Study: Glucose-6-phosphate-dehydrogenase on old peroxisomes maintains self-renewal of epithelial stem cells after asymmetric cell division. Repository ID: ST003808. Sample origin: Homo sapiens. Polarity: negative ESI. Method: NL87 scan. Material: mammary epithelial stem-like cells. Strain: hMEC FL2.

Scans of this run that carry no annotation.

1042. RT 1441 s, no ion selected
703.4000,98.6; 705.8000,99.5; 713.3000,98.7; 723.4000,98.9; 732.4000,99.8; 738.7000,98.6; 739.9000,99.3; 748.8000,98.9; 771.7000,98.5; 820.9000,99.0; 831.0000,98.6; 837.5000,99.1; 841.2000,98.9; 847.5000,98.6; 853.8000,100.0; 870.2000,98.6; 871.4000,98.9; 880.6000,98.8; 886.8000,98.9; 903.1000,99.0

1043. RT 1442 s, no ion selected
701.3000,70.4; 705.0000,70.5; 707.8000,70.4; 711.4000,70.4; 713.1000,93.4; 723.9000,71.0; 730.4000,70.8; 734.1000,70.5; 740.4000,70.5; 760.5000,100.0; 774.3000,70.4; 779.7000,70.4; 796.2000,70.5; 822.8000,70.6; 832.7000,70.5; 840.2000,96.7; 845.5000,70.6; 888.3000,70.4; 893.4000,70.6; 911.1000,70.8

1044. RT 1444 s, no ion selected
702.4000,99.9; 708.7000,99.1; 719.1000,99.4; 725.2000,99.2; 739.2000,100.0; 741.8000,99.4; 752.1000,99.3; 758.2000,99.0; 774.7000,99.6; 794.9000,98.9; 801.5000,99.1; 805.0000,98.9; 814.1000,99.0; 820.4000,99.1; 821.5000,99.1; 824.2000,100.0; 837.0000,99.4; 850.8000,99.3; 853.3000,99.1; 902.8000,99.1

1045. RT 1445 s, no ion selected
700.5000,84.8; 706.9000,84.8; 716.9000,84.8; 743.6000,84.3; 776.2000,84.6; 793.7000,84.4; 800.0000,84.6; 809.1000,85.4; 810.1000,84.7; 815.4000,84.9; 831.8000,84.5; 858.3000,85.3; 862.1000,84.4; 874.7000,84.7; 895.0000,85.0; 897.6000,84.8; 898.6000,84.8; 899.7000,100.0; 908.8000,84.6; 915.2000,84.6

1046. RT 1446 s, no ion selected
705.9000,93.8; 722.4000,93.6; 725.0000,93.5; 741.4000,93.8; 765.3000,93.7; 788.5000,100.0; 801.0000,93.5; 807.2000,94.1; 823.6000,93.9; 832.4000,93.6; 833.6000,94.5; 840.1000,93.4; 843.7000,93.5; 849.9000,94.0; 874.0000,94.2; 883.1000,93.9; 890.4000,93.4; 899.4000,94.0; 905.8000,93.8; 915.8000,94.0

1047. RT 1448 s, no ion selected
710.0000,82.4; 711.2000,82.6; 714.0000,82.6; 720.1000,82.5; 734.0000,82.5; 744.1000,82.6; 769.6000,82.4; 782.4000,82.6; 788.9000,82.7; 794.7000,100.0; 798.8000,82.8; 848.0000,82.3; 865.7000,82.9; 890.9000,82.4; 894.8000,82.7; 897.3000,83.2; 900.9000,82.4; 907.3000,82.6; 913.7000,82.5; 914.8000,82.4

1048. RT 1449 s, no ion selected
714.7000,99.2; 718.6000,99.0; 722.2000,99.5; 735.0000,99.1; 742.1000,99.1; 748.6000,98.9; 761.3000,98.9; 767.5000,99.5; 773.9000,100.0; 783.9000,99.7; 790.3000,99.3; 807.7000,98.9; 816.8000,98.9; 850.8000,99.0; 857.2000,99.5; 869.9000,99.8; 873.6000,99.2; 886.3000,98.9; 888.9000,98.9; 906.4000,98.9

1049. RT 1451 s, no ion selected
716.7000,99.8; 717.4000,98.7; 732.7000,98.7; 759.4000,98.5; 765.6000,99.3; 782.0000,99.8; 791.1000,98.7; 798.5000,98.9; 815.9000,99.1; 824.7000,98.6; 828.0000,100.0; 832.4000,98.5; 841.3000,98.5; 848.8000,99.9; 857.8000,98.5; 880.5000,98.5; 881.8000,98.8; 887.1000,99.6; 890.9000,99.1; 907.4000,98.6

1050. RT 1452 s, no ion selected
707.9000,99.6; 718.3000,99.4; 757.1000,99.6; 764.6000,99.1; 767.3000,99.4; 773.6000,99.5; 790.2000,99.4; 796.6000,99.3; 807.6000,99.3; 816.9000,99.3; 824.0000,99.3; 849.6000,99.3; 855.9000,100.0; 873.3000,99.1; 875.9000,99.3; 879.6000,99.4; 888.6000,99.4; 889.8000,99.6; 905.0000,99.1; 915.1000,99.4

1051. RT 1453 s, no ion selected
713.2000,99.3; 716.8000,99.0; 719.5000,98.8; 723.1000,98.5; 725.8000,99.3; 735.8000,100.0; 742.2000,99.3; 753.3000,98.6; 762.6000,98.8; 783.9000,98.5; 799.1000,98.8; 814.4000,98.5; 832.0000,98.8; 841.0000,98.5; 844.7000,99.1; 857.4000,98.9; 861.2000,98.7; 863.8000,98.7; 864.9000,99.1; 906.8000,98.5

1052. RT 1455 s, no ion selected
703.7000,92.6; 708.2000,73.4; 727.3000,73.5; 728.4000,72.9; 741.2000,73.1; 760.2000,72.9; 786.5000,73.1; 792.9000,72.9; 803.0000,73.0; 806.9000,73.5; 810.6000,72.9; 817.7000,100.0; 819.4000,73.0; 823.3000,73.1; 852.4000,73.3; 856.3000,73.2; 866.1000,73.0; 875.1000,73.2; 891.3000,82.6; 909.2000,73.0

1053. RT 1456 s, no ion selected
709.1000,99.3; 718.9000,99.5; 720.0000,99.7; 735.4000,99.6; 751.8000,99.7; 758.3000,99.4; 768.3000,100.0; 769.3000,99.4; 784.5000,99.7; 794.7000,99.4; 817.5000,100.0; 821.2000,99.8; 827.9000,99.7; 834.0000,99.7; 844.3000,99.5; 860.8000,99.6; 876.9000,99.6; 893.2000,99.6; 909.7000,99.4; 913.5000,99.6
